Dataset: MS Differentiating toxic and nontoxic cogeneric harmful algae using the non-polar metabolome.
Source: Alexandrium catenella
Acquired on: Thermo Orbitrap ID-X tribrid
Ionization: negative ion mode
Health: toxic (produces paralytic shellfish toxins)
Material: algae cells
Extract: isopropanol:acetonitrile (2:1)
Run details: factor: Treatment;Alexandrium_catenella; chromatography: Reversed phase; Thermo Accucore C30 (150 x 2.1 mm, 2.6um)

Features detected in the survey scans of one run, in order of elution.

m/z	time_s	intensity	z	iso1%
1397.774	325	9.9e4	-	-
992.509	325	4.8e5	1	24
1726.101	325	4.0e5	1	126
173.435	325	3.1e5	-	-
168.836	325	2.6e5	-	-
172.830	325	2.4e5	-	-
1013.514	325	2.2e5	1	73
924.520	325	2.2e5	-	-
1681.096	325	1.4e5	1	69
172.832	325	1.1e5	-	-
1870.056	325	9.5e4	-	-
1850.879	325	9.5e4	-	-
170.833	326	3.6e5	-	-
1002.554	326	1.8e5	-	-
987.545	326	1.4e5	-	-
1608.036	326	1.2e5	-	-
583.038	326	1.2e5	-	-
960.988	326	1.0e5	-	-
818.564	326	4.2e5	1	35
1380.021	326	2.0e5	-	-
1892.072	326	1.5e5	1	144
924.505	326	1.4e5	-	-
827.504	326	1.4e5	-	-
999.534	326	1.3e5	1	81
1071.697	326	1.3e5	-	-
923.504	326	1.3e5	-	-
864.487	326	1.1e5	-	-
481.013	326	9.8e4	-	-
961.643	326	9.5e4	-	-
1163.381	327	1.9e5	3	109
952.546	327	1.6e5	-	-
895.505	327	1.3e5	-	-
987.658	327	1.2e5	-	-
865.481	327	1.2e5	1	67
1749.087	327	9.9e4	-	-
991.506	328	5.1e5	-	-
1352.029	328	2.2e5	1	98
507.443	328	2.1e5	-	-
1097.695	328	1.7e5	1	91
993.512	328	1.4e5	-	-
467.014	328	9.9e4	-	-
1041.582	328	3.3e5	-	-
1634.068	328	2.1e5	1	146
1381.025	328	2.1e5	1	45
1289.905	328	1.9e5	1	91
1650.063	328	1.3e5	1	131
1763.098	328	1.3e5	-	-
707.656	328	1.2e5	1	53
1031.685	328	1.1e5	1	98
467.284	328	1.0e5	-	-
619.603	328	9.7e4	-	-
858.595	329	3.6e5	1	58
1045.681	329	2.2e5	1	100
226.995	329	1.3e5	-	-
467.448	329	1.1e5	-	-
587.013	329	9.6e4	-	-
369.035	329	9.6e4	-	-
1313.794	329	2.8e5	1	59
954.515	329	2.6e5	-	-
887.626	329	1.7e5	1	59
1011.571	329	1.6e5	1	74
1405.041	329	1.2e5	-	-
1033.881	329	1.2e5	1	87
351.008	329	1.1e5	-	-
213.015	329	9.6e4	-	-
551.036	329	9.4e4	-	-
1618.036	330	4.3e5	1	98
981.523	330	2.5e5	1	63
1273.873	330	1.4e5	1	90
1406.036	330	4.4e5	1	92
1432.036	330	1.9e5	1	102
451.002	330	1.0e5	-	-
991.631	330	1.0e5	-	-
1027.566	330	9.7e4	-	-
881.575	331	3.4e5	1	51
1121.694	331	2.4e5	1	71
822.519	331	2.1e5	-	-
828.542	331	1.9e5	-	-
1019.501	331	1.7e5	-	-
951.545	331	1.6e5	-	-
495.443	331	1.4e5	1	34
1009.699	331	1.0e5	1	87
248.961	331	5.3e5	-	-
827.539	331	2.1e5	-	-
405.071	331	1.4e5	-	-
595.542	332	1.9e5	1	26
593.082	332	1.5e5	-	-
769.547	332	1.1e5	1	55
299.099	333	4.4e5	-	-
345.104	333	2.1e5	-	-
1009.555	333	1.4e5	-	-
294.950	333	1.1e5	-	-
241.011	333	1.2e5	-	-
368.999	333	9.5e4	-	-
771.563	334	3.4e5	1	44
192.989	334	1.5e5	-	-
1010.558	334	1.2e5	-	-
259.002	335	1.6e5	-	-
1035.532	335	1.3e5	1	67
691.500	335	5.4e5	1	39
969.551	335	3.6e5	1	42
1097.694	335	3.0e5	1	80
955.532	335	1.9e5	-	-
212.911	335	1.6e5	-	-
273.017	335	9.6e4	-	-
1153.942	336	3.4e5	1	69
645.495	336	2.1e5	1	30
696.471	336	2.0e5	-	-
397.889	336	1.6e5	-	-
276.992	336	1.3e5	-	-
226.995	336	1.2e5	-	-
787.594	336	3.5e5	1	51
789.565	336	3.5e5	1	41
419.032	336	1.3e5	-	-
899.533	336	9.9e4	1	70
797.579	337	1.9e5	1	59
677.572	337	1.4e5	1	61
723.484	338	5.1e5	-	-
1179.958	338	3.6e5	1	72
515.016	338	1.0e5	-	-
1088.664	338	1.9e5	-	-
473.005	338	1.3e5	-	-
997.693	338	1.2e5	1	67
1045.680	339	1.9e5	1	80
528.511	339	1.4e5	-	-
805.620	339	4.2e5	1	57
998.551	339	2.3e5	1	62
942.660	339	1.9e5	1	73
1091.992	339	1.5e5	1	80
1047.547	339	1.3e5	1	62
665.500	339	1.2e5	-	-
949.678	339	1.1e5	1	50
1059.715	339	1.1e5	-	-
293.176	340	4.2e5	1	31
981.524	340	3.7e5	-	-
1204.977	340	3.3e5	-	-
1011.571	340	2.9e5	1	90
847.538	340	2.4e5	1	66
601.460	340	1.9e5	1	43
1230.976	340	1.8e5	-	-
241.218	340	1.6e5	-	-
1089.667	340	1.5e5	-	-
1353.831	340	1.4e5	1	76
433.012	340	1.2e5	-	-
1079.684	340	1.2e5	1	91
821.579	340	1.0e5	-	-
541.449	340	1.0e5	-	-
983.683	340	9.6e4	-	-
565.047	340	9.5e4	-	-
970.563	340	3.8e5	1	55
987.561	340	2.8e5	1	37
945.650	340	2.5e5	1	51
795.563	340	2.1e5	-	-
737.536	340	2.0e5	-	-
987.490	340	1.7e5	1	75
681.531	340	1.5e5	-	-
703.494	340	1.5e5	1	45
1177.981	340	1.4e5	1	81
1027.566	340	1.0e5	1	100
971.666	341	4.7e5	1	49
975.944	341	2.6e5	1	76
1161.820	341	2.4e5	1	86
727.507	341	2.0e5	1	54
691.515	341	1.7e5	-	-
663.629	341	1.6e5	1	48
1113.654	341	1.5e5	-	-
437.023	341	1.4e5	-	-
993.560	341	1.4e5	1	78
316.948	341	1.2e5	-	-
849.577	341	1.0e5	-	-
1093.495	341	9.6e4	-	-
745.578	341	5.1e5	1	48
593.487	341	2.9e5	1	46
1018.531	341	2.8e5	1	86
969.560	341	2.7e5	-	-
982.527	341	2.6e5	-	-
542.492	341	2.4e5	1	29
781.543	341	1.8e5	1	57
809.594	341	1.4e5	1	57
1032.018	341	1.4e5	-	-
541.488	341	1.3e5	-	-
521.459	341	1.2e5	-	-
921.575	341	1.1e5	-	-
401.005	341	1.1e5	-	-
1158.841	341	1.1e5	-	-
639.477	342	5.5e5	1	39
1247.310	342	4.3e5	1	92
595.542	342	2.7e5	1	27
1374.009	342	2.3e5	1	114
1086.784	342	1.2e5	1	108
731.527	342	1.1e5	-	-
949.498	342	1.1e5	1	86
180.973	342	9.9e4	-	-
896.509	343	3.3e5	-	-
565.405	343	2.1e5	1	45
1490.058	343	2.0e5	1	75
591.404	343	1.8e5	-	-
1550.033	343	1.5e5	1	75
564.408	343	1.2e5	-	-
230.987	343	9.4e4	-	-
